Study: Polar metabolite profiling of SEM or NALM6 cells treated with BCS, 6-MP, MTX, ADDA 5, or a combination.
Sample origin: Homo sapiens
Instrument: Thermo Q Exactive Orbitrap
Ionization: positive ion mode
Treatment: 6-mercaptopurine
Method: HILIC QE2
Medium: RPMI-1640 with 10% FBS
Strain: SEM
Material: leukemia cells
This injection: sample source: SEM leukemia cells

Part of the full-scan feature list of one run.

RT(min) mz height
1.99 239.128 4.4e6
1.99 470.068 2.2e6
1.99 453.368 2.1e6
1.99 437.374 2.1e6
1.99 336.326 1.8e6
1.99 221.117 1.2e6
2.01 149.060 1.3e7
2.01 171.138 2.6e6
2.01 315.122 2.0e6
2.01 329.005 1.4e6
2.01 327.008 1.4e6
2.01 118.065 1.4e6
2.01 530.288 1.3e6
2.01 332.149 1.2e6
2.06 701.556 1.5e6
2.09 163.075 2.9e6
2.11 524.371 4.5e6
2.11 264.078 2.7e6
2.11 254.211 1.6e6
2.11 544.340 1.2e6
2.13 228.196 5.4e6
2.13 522.356 2.2e6
2.16 160.043 1.5e7
2.16 335.106 1.3e7
2.16 176.071 9.5e6
2.16 496.340 3.2e6
2.16 251.185 1.7e6
2.23 244.191 1.8e7
2.23 208.170 2.2e6
2.23 163.148 1.6e6
2.23 181.159 1.4e6
2.26 226.180 5.3e7
2.26 198.185 5.3e6
2.26 180.175 4.9e6
2.26 380.036 3.0e6
2.28 348.064 2.0e7
2.30 459.068 6.2e6
2.30 122.096 2.0e6
2.30 193.144 1.3e6
2.35 212.165 5.9e6
2.35 230.175 1.8e6
2.35 249.134 1.8e6
2.40 222.032 2.1e6
2.40 283.175 1.8e6
2.40 300.201 1.4e6
2.43 238.082 3.7e7
2.43 124.063 4.5e6
2.43 220.072 2.2e6
2.43 445.052 1.9e6
2.43 529.049 1.4e6
2.45 137.071 2.0e7
2.45 325.103 1.1e7
2.45 336.065 1.1e7
2.45 192.160 9.8e6
2.45 432.086 9.2e6
2.45 460.081 8.8e6
2.45 279.097 5.3e6
2.45 338.098 3.6e6
2.45 151.087 2.7e6
2.45 198.149 2.6e6
2.45 250.118 2.6e6
2.45 261.087 2.1e6
2.45 398.047 1.5e6
2.45 405.140 1.4e6
2.45 447.097 1.4e6
2.45 528.180 1.4e6
2.45 178.098 1.3e6
2.45 256.175 1.2e6
2.47 239.066 5.3e8
2.47 195.077 5.7e7
2.47 133.076 1.5e7
2.47 177.066 9.7e6
2.47 120.068 2.9e6
2.47 341.097 1.2e6
2.50 195.123 7.9e6
2.52 241.081 1.8e6
2.55 114.091 3.8e6
2.55 212.095 3.1e6
2.55 190.098 2.7e6
2.57 121.076 1.7e7
2.57 355.113 1.1e7
2.57 413.125 3.3e6
2.57 341.141 2.4e6
2.57 168.079 2.1e6
2.57 171.113 1.2e6
2.60 167.082 2.9e8
2.60 149.071 4.5e7
2.60 136.063 6.0e6
2.60 120.068 3.3e6
2.62 169.097 8.8e6
2.65 377.095 3.3e6
2.67 351.082 3.4e6
2.69 323.087 9.0e6
2.72 366.075 1.1e7
2.72 388.057 1.3e6
2.74 151.097 5.3e6
2.74 125.071 1.8e6
2.74 229.071 1.5e6
2.79 124.063 4.5e6
2.79 251.102 4.0e6
